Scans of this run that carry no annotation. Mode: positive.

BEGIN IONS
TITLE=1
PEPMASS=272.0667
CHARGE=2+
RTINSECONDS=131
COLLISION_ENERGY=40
272.0647 100
191.0389 93
182.0335 64
200.0443 35
73.0290 24
263.0601 23
158.9963 21
98.9757 21
219.0175 20
85.0288 20
170.9964 20
97.0286 18
146.0230 17
57.0342 16
201.0070 14
216.9900 14
161.0278 14
155.0279 13
127.0390 13
261.0278 12
119.0178 12
191.5406 12
69.0342 12
110.9756 11
182.9963 10
110.0127 9
189.0068 9
140.0227 8
176.0228 8
321.0484 8
131.0173 7
116.9853 7
170.0340 6
128.9857 6
61.0290 6
182.5349 6
END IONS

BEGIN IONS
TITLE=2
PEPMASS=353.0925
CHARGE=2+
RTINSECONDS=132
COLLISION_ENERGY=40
353.0909 100
272.0648 76
182.0334 28
216.8559 27
191.0376 26
263.0591 20
219.0182 14
170.9971 14
173.0224 13
85.0290 12
272.5674 12
261.0282 11
98.9757 11
127.0393 11
73.0291 11
57.0343 10
97.0288 9
216.8813 9
201.0079 9
182.9974 9
200.0456 8
158.9974 8
62.3734 8
69.0343 7
140.0236 7
300.9752 7
170.0336 6
423.0771 5
218.8712 5
151.8000 5
286.8593 4
266.4609 4
98.9839 4
647.1908 4
178.9630 4
90.1578 4
END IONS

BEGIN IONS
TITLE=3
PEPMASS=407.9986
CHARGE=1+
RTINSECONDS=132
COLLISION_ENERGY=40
215.0055 100
229.0292 79
319.0239 54
163.0179 49
391.0089 49
161.0390 36
300.9631 36
137.0384 32
203.0503 30
301.0137 29
55.9351 26
90.9483 24
235.0028 22
215.0306 21
72.9377 19
231.0446 19
188.9978 18
191.9716 17
213.0344 16
216.9930 15
145.0346 14
275.0329 14
145.0083 13
161.9603 13
191.0142 13
372.9973 13
71.9298 13
185.0382 12
132.9585 12
155.0444 11
302.0411 11
170.1525 10
364.0119 10
108.0527 10
152.1377 10
END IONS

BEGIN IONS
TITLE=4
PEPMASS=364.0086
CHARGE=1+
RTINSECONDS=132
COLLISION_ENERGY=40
203.0526 100
185.0421 39
152.0568 4
END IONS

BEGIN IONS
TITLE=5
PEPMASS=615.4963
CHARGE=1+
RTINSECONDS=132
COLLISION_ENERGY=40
615.4916 100
300.9609 48
51.0632 17
301.0216 17
81.0703 15
END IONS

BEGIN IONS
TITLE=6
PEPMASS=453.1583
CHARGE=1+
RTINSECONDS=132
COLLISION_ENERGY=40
453.1584 100
214.2168 40
300.9823 7
300.9436 6
127.0390 3
140.8143 3
73.8792 2
END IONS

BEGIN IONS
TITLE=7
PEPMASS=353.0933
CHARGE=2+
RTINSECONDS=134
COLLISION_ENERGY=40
353.0897 100
272.0649 98
216.8114 40
182.0337 31
191.0377 27
263.0605 25
85.0290 19
219.0177 17
201.0074 16
272.5675 16
200.0449 15
158.9973 14
170.9969 14
261.0281 12
97.0288 12
73.0290 11
216.8366 11
173.0219 11
300.9771 11
57.0343 11
127.0390 10
98.9759 7
300.9427 7
145.0489 7
190.0511 7
62.3753 6
564.7631 6
161.0276 6
170.0347 6
69.0339 6
63.2590 5
91.0399 5
580.0153 5
81.0953 5
91.0905 5
260.5665 5
END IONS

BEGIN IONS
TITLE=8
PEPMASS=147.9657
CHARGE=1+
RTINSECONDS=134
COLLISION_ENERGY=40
62.3711 100
50.8413 95
138.2493 93
99.3303 88
END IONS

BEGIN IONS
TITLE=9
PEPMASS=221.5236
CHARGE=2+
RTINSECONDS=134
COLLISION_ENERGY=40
58.0658 100
104.1074 23
175.0868 20
158.0601 11
217.6653 8
90.9483 7
148.0755 7
160.0758 6
130.0651 5
55.9350 5
72.9378 4
132.0448 4
161.9612 4
74.0604 4
END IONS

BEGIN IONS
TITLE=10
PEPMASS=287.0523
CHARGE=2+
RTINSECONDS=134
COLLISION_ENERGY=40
206.0261 100
214.9532 83
287.0518 83
85.0289 82
127.0391 55
197.0215 45
291.0027 42
98.9760 39
69.0343 35
97.0286 32
174.0184 30
119.0177 29
128.0232 23
143.0016 23
300.9630 22
205.0025 21
145.0493 20
165.0131 20
170.9966 20
81.0340 19
161.0120 19
411.0438 19
191.0393 18
309.0103 17
87.0442 17
124.9912 16
110.0125 16
206.5280 16
321.0131 16
73.0291 16
116.9858 16
57.0343 15
128.9859 15
158.9969 14
186.9923 14
200.0439 14
END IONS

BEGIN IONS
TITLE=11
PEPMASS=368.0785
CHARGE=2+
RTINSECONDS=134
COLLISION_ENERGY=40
272.0652 100
191.0387 19
182.0336 17
272.5663 16
263.0620 8
219.6056 8
158.9979 8
219.5797 7
85.0295 7
146.0234 6
261.0291 6
73.0294 6
219.0190 6
127.0400 6
170.9975 5
300.9672 5
200.0464 5
97.0292 5
57.0346 5
131.0179 4
182.9982 4
119.0185 4
END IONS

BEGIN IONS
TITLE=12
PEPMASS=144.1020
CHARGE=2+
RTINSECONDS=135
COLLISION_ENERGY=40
215.6831 100
84.9601 28
62.3858 12
59.1773 10
90.9481 10
99.2752 10
133.5406 9
89.4983 9
219.4571 9
61.2975 9
115.6265 9
74.9074 8
115.4401 8
123.9192 8
97.9626 8
END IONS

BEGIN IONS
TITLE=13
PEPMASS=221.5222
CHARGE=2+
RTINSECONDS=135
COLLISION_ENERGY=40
58.0659 100
104.1074 24
175.0868 23
158.0599 14
148.0758 8
160.0761 7
130.0655 7
90.9481 7
72.9377 7
55.9353 5
175.9765 5
74.0605 5
132.0440 4
111.0804 4
END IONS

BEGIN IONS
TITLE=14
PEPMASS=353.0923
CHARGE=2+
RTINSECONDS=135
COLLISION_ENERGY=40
353.0907 100
272.0649 89
216.4047 54
191.0384 42
182.0335 26
263.0603 20
85.0288 19
73.0288 17
97.0287 16
201.0069 15
170.9970 15
272.5670 14
261.0283 14
98.9759 13
219.0170 12
57.0343 12
127.0385 12
300.9432 12
300.9806 11
146.0235 11
140.0232 9
200.0451 9
161.0291 9
158.9966 9
182.9970 8
173.0217 7
140.9867 7
286.8609 7
62.3797 7
119.0178 6
285.0266 6
145.0481 6
533.8365 6
482.9831 6
170.0341 6
120.0018 6
END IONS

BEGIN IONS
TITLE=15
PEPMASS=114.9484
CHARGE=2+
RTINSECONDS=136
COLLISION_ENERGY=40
216.4093 100
62.3780 21
203.8130 10
70.9295 9
50.8394 9
END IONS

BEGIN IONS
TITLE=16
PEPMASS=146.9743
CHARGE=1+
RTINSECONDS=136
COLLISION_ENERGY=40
129.0183 100
119.0492 49
68.9978 47
87.0079 41
90.9489 20
65.9027 17
END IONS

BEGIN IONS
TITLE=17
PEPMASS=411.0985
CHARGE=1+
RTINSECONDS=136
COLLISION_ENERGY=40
245.0505 100
185.0291 32
143.0190 21
365.0916 14
161.0294 13
167.0189 12
129.0035 12
305.0723 12
275.0604 11
246.0529 11
300.9483 11
300.9815 10
147.0139 10
155.0190 8
249.0452 8
119.0183 8
173.0293 8
193.0423 7
291.0020 7
257.0509 7
227.0401 6
263.0612 6
240.7389 6
101.0086 6
81.0701 6
76.1021 5
END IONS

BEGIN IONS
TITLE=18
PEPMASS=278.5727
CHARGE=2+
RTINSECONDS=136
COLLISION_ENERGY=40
205.9873 100
149.0233 74
165.9923 58
84.0449 45
147.9816 45
72.9376 44
90.9481 39
130.0502 39
55.9351 31
231.9667 25
129.9713 24
236.9916 24
132.9584 23
259.9607 21
187.9766 20
89.9405 20
102.9479 18
71.9299 17
217.5019 17
245.9459 14
264.9648 14
217.5285 13
298.0512 12
150.9690 12
111.9606 11
251.0698 11
67.0548 11
189.9569 11
95.0860 10
130.9789 10
300.9717 10
81.0704 10
107.9505 10
208.8833 9
227.9363 9
191.9721 9
END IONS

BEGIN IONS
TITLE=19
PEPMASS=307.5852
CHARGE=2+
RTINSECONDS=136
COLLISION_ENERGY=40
179.0484 100
76.0221 89
84.0449 76
162.0219 58
130.0498 48
233.0591 27
116.0166 26
144.0114 18
142.0318 14
231.0428 9
355.0732 9
177.0326 8
58.9956 7
245.0598 7
217.2419 6
170.0272 5
291.0643 4
132.9581 4
217.2684 4
END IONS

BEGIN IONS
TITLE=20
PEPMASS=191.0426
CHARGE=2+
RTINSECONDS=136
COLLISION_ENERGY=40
148.0756 100
130.9790 80
177.9564 69
145.9665 51
114.9844 45
176.9845 43
163.9768 33
148.9896 33
90.9482 31
158.9740 31
149.9609 27
72.9378 25
144.9584 23
105.9351 22
132.9949 22
102.9482 20
145.0648 20
162.9689 19
70.9585 19
159.9455 19
55.9352 18
127.9560 17
163.0583 17
56.9429 14
116.9637 14
132.9585 14
83.9303 14
145.0396 12
98.9758 12
220.1669 11
114.9483 11
167.9717 11
123.9456 11
163.0753 11
119.0173 9
118.9425 9
END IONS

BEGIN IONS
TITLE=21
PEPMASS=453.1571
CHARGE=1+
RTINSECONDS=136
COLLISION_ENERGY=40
453.1580 100
300.9569 3
291.1052 2
297.7477 2
END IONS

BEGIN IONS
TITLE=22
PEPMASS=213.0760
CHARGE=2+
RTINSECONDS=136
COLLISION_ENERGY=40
181.0496 100
154.0625 82
183.9123 45
55.9352 29
217.6710 29
201.9230 18
139.0391 16
70.0658 15
203.9393 14
213.0747 13
130.9819 11
109.0652 11
198.9862 10
172.9926 10
300.9679 10
91.0545 10
168.9753 9
194.9416 9
81.0702 9
153.0543 8
171.0132 8
185.9285 8
184.9943 8
168.9256 8
167.0712 8
169.0868 8
137.0603 7
186.9362 7
144.9976 7
88.0764 6
157.5001 6
196.0609 6
79.0549 5
219.9338 5
140.0016 5
107.0492 5
END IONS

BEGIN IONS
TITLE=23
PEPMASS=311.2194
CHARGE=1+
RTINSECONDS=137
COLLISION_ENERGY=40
311.2193 100
215.7523 26
215.7786 22
294.0998 10
300.9426 8
276.0903 7
203.9394 6
278.8741 6
226.8941 5
183.9143 5
55.9351 5
56.9655 5
64.9646 4
END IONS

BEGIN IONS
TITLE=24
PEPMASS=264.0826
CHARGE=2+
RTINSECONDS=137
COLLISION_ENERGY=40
122.0713 100
191.9717 56
72.9377 30
144.0475 27
245.0519 21
245.9475 19
55.9351 16
174.0454 16
127.0388 14
85.0289 14
165.9924 14
90.9482 13
183.0512 12
216.7667 12
217.9513 12
208.8830 11
71.9300 11
97.0288 11
221.5481 9
89.9402 9
155.0187 9
173.9616 8
231.9686 8
147.9820 8
216.8039 8
185.0305 8
69.0341 7
73.0291 7
143.0187 7
104.1076 7
226.8933 6
145.0496 6
246.0531 6
81.0455 6
236.8771 6
73.9458 6
END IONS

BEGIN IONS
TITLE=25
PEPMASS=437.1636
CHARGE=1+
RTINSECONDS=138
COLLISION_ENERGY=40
437.1629 100
300.9815 20
300.9406 12
149.9615 10
393.9836 8
161.9614 8
275.9934 7
89.9408 7
55.9352 7
72.9378 6
173.9612 6
282.0779 5
73.9688 5
256.9805 5
302.3054 5
END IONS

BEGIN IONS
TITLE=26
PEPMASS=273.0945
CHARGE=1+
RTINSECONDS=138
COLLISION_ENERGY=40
273.0937 100
55.9349 8
97.0285 7
191.0389 7
156.0420 6
171.9657 5
72.9375 5
130.0495 5
98.9754 5
238.0719 5
84.0447 5
245.9451 5
69.0339 5
167.9713 4
202.9115 4
57.0342 4
142.9631 4
158.9964 4
85.0289 4
71.9298 4
89.9399 4
73.0286 4
90.9480 4
127.0386 3
218.8677 3
156.9796 3
192.0402 3
200.0441 3
256.0838 3
219.0183 3
183.9123 3
53.9396 3
258.9036 3
99.0439 3
189.0070 3
170.9968 3
END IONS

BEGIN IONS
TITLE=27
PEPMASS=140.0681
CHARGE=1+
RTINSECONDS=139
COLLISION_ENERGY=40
125.0235 100
130.9818 76
116.9656 75
93.8843 50
104.9358 49
57.0205 48
END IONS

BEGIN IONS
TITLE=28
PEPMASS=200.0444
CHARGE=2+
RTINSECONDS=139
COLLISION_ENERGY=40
141.0502 100
183.9120 38
164.1072 37
214.1489 36
156.0739 31
140.0469 24
201.9231 21
55.9351 18
124.0473 16
182.1179 16
96.0530 14
158.9749 13
300.9612 13
122.0966 13
136.1116 12
110.9751 12
98.9754 11
159.0125 11
85.0286 9
95.0491 9
160.0141 8
146.0222 8
170.9959 8
97.0284 8
73.0288 7
72.9375 7
158.0168 7
84.0446 7
189.0062 7
186.9346 7
182.0536 6
74.0969 6
57.0341 6
168.9248 6
75.1001 6
177.9556 6
END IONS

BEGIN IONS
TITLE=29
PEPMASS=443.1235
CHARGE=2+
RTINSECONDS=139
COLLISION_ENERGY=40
272.0652 100
215.5245 45
191.0390 36
362.0961 34
277.0009 34
182.0339 22
272.5661 18
85.0287 17
281.0707 17
307.0113 15
200.0448 14
127.0388 12
261.0290 11
97.0286 10
170.9975 10
234.9906 10
201.0072 10
198.9691 9
146.0231 9
62.3898 9
443.1247 8
300.9691 8
158.9964 8
362.6005 7
289.0020 7
397.0457 7
210.9700 7
110.0128 6
219.0182 6
73.0291 6
353.0928 5
251.9132 5
140.0225 5
770.8107 5
321.0492 5
152.0569 5
END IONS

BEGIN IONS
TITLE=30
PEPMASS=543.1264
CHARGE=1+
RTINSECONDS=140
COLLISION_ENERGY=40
543.1323 100
381.0784 11
300.9432 7
300.9805 4
75.0547 4
506.2348 3
428.4622 3
212.2427 3
158.0287 3
57.9018 3
END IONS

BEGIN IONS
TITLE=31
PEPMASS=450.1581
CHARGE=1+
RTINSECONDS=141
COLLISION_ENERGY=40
450.1584 100
217.2120 31
300.9812 8
217.1872 7
288.1060 7
300.9482 6
432.7476 6
398.8296 5
98.9889 5
94.9246 4
END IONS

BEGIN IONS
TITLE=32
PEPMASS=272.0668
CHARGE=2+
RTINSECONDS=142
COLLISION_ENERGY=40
272.0648 100
191.0389 98
182.0336 51
200.0439 38
170.9965 24
73.0290 23
158.9967 22
98.9757 21
263.0599 20
85.0290 17
97.0286 17
219.0174 17
57.0342 17
261.0281 16
119.0179 15
146.0229 15
201.0070 13
127.0389 13
191.5407 12
110.9753 11
110.0127 10
131.0181 10
69.0340 10
189.0073 10
176.0228 10
155.0284 10
161.0281 9
170.0339 8
216.8906 8
182.9968 8
279.0381 8
243.9883 7
203.8836 7
140.0228 7
263.5616 7
218.9390 6
END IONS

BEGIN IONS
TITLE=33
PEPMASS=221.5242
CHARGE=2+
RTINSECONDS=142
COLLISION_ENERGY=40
58.0658 100
175.0867 46
104.1073 25
158.0600 23
130.0651 13
132.0444 8
72.9377 8
55.9350 8
90.9481 7
148.0755 6
175.9763 6
105.9349 6
157.0766 6
161.9608 5
160.0759 5
163.9761 5
174.9913 5
102.9480 5
217.6784 5
74.0606 5
END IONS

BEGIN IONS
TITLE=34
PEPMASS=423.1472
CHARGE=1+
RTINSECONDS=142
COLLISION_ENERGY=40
423.1470 100
213.8242 71
300.9817 13
156.0113 10
213.7995 9
259.0386 8
365.1055 6
208.8828 6
192.0325 5
269.0859 5
137.0986 5
255.8049 5
270.8594 5
END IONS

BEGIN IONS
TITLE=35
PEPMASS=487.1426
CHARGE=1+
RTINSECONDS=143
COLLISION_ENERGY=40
487.1415 100
218.0133 37
217.9874 15
300.9538 14
END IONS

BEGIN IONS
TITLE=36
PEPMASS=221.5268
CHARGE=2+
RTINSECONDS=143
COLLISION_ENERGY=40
58.0658 100
175.0867 50
104.1073 31
158.0600 27
130.0652 17
90.9481 11
72.9377 9
55.9351 9
132.0442 8
148.0758 7
157.0763 7
175.9763 7
174.9912 6
160.0761 6
163.9772 5
176.0901 5
71.9300 5
111.0807 5
193.0017 5
161.9614 5
105.9353 5
74.0604 4
END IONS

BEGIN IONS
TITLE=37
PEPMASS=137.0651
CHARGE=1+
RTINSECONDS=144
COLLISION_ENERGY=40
106.9437 100
108.9594 95
60.9388 80
71.0734 46
89.9923 45
66.9221 43
50.9361 42
END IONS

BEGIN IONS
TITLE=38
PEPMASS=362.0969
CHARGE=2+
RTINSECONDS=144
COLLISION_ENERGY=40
217.4500 100
281.0712 94
85.0289 66
191.0399 60
127.0391 40
272.0652 32
182.0346 31
217.4756 30
145.0495 30
158.9975 27
300.9772 26
57.0343 22
200.0448 21
97.0290 21
219.0188 20
281.5726 19
201.0072 18
261.0261 18
206.6973 18
321.0543 16
180.8278 16
73.8981 15
280.5209 15
130.5537 15
53.0092 15
50.7788 15
104.7672 14
55.9353 14
END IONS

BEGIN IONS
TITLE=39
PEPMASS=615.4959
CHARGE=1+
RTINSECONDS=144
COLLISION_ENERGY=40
213.7660 100
615.4934 59
300.9472 17
524.9965 6
78.0689 6
613.9301 6
78.0591 6
484.8595 6
247.2075 6
79.1127 5
50.0746 5
END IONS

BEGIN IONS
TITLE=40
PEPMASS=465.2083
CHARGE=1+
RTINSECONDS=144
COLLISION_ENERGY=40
213.9703 100
465.2044 71
303.1545 44
213.9291 31
300.9513 22
304.1391 22
214.0015 21
213.1895 17
213.8940 17
300.9889 16
73.9542 15
END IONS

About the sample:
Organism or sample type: Triticum aestivum
Instrument: Thermo Q Exactive HF-X Orbitrap
This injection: method: positive polarity, C18; strain: Zhoumai 22; extract: 80% methanol; material: grain; cultivar: ZM22; chromatography: Reversed phase; Thermo Hypersil GOLD C18 (100 x 2.1mm, 1.9um)
Study: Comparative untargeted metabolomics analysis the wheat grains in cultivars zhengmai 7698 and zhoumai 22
